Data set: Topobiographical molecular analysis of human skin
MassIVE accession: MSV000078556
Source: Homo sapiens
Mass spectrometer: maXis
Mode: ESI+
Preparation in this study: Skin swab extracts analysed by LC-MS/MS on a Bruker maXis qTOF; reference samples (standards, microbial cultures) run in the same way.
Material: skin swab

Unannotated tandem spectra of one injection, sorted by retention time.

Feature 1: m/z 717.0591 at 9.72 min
BEGIN PEAKS
- 714.5411   100%
- 714.0384   60%
- 173.1534   43%
- 715.0455   39%
- 115.1121   24%
- 233.1742   22%
- 231.1961   21%
- 715.5490   16%
- 117.0897   14%
- 327.7591   13%
END PEAKS

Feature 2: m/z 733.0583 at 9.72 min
BEGIN PEAKS
- 729.0110   100%
- 117.0901   46%
- 729.5136   43%
- 728.5189   36%
- 231.1880   24%
- 405.3210   19%
- 730.0196   19%
- 176.1432   15%
- 724.4730   14%
- 730.8766   14%
END PEAKS

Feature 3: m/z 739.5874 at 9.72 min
BEGIN PEAKS
- 737.0703   100%
- 736.5709   88%
- 737.5721   59%
- 736.0015   23%
- 738.0710   21%
- 173.1527   19%
- 736.9984   16%
- 117.0899   9%
- 737.4923   9%
- 175.1314   7%
END PEAKS

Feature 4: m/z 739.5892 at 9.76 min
BEGIN PEAKS
- 737.0711   100%
- 736.5688   92%
- 737.5717   52%
- 736.4996   20%
- 738.0691   17%
- 735.4974   10%
- 735.9963   10%
- 737.0005   10%
- 737.5045   8%
- 714.0416   8%
END PEAKS

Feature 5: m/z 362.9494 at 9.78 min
BEGIN PEAKS
- 164.0769   100%
- 163.0739   96%
- 105.0336   85%
- 151.0965   54%
- 321.1184   33%
- 107.0425   26%
- 129.9929   26%
- 345.1994   26%
- 226.9482   24%
- 243.1034   24%
END PEAKS

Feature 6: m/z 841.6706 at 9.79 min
BEGIN PEAKS
- 839.1384   100%
- 838.6369   69%
- 839.6420   43%
- 840.1375   22%
- 173.1533   17%
- 117.0903   9%
- 115.1121   6%
- 175.1315   5%
- 231.1962   5%
- 233.1778   4%
END PEAKS

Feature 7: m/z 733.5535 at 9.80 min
BEGIN PEAKS
- 117.0900   100%
- 729.5120   94%
- 115.1084   75%
- 337.1014   73%
- 173.1552   67%
- 730.0488   50%
- 321.2431   48%
- 731.8871   48%
- 481.8350   46%
- 730.0002   46%
END PEAKS

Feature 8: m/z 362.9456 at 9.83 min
BEGIN PEAKS
- 163.0751   100%
- 226.9503   95%
- 158.9634   83%
- 107.9652   66%
- 164.0760   50%
- 105.0365   39%
- 141.9146   34%
- 150.0231   33%
- 243.0980   31%
- 161.9673   30%
END PEAKS

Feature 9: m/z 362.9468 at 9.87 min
BEGIN PEAKS
- 226.9525   100%
- 163.0737   92%
- 158.9623   86%
- 105.0321   66%
- 164.0780   62%
- 159.0932   34%
- 321.1075   33%
- 141.1624   30%
- 203.0641   30%
- 204.9097   30%
END PEAKS

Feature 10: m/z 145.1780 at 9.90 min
BEGIN PEAKS
- 100.1122   100%
- 121.9662   19%
- 116.9721   14%
- 125.9602   11%
- 123.9635   10%
- 114.9547   7%
- 124.9715   7%
- 133.9600   7%
- 100.0238   6%
- 98.9600   6%
END PEAKS

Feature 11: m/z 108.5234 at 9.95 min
BEGIN PEAKS
- 99.0129   100%
- 90.0075   34%
- 98.0138   18%
- 96.0885   17%
- 100.0178   14%
END PEAKS

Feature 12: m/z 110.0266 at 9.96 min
BEGIN PEAKS
- 99.0127   100%
- 90.0067   25%
- 100.0115   18%
- 101.0144   16%
- 98.0138   15%
- 95.9521   14%
- 89.0073   13%
END PEAKS
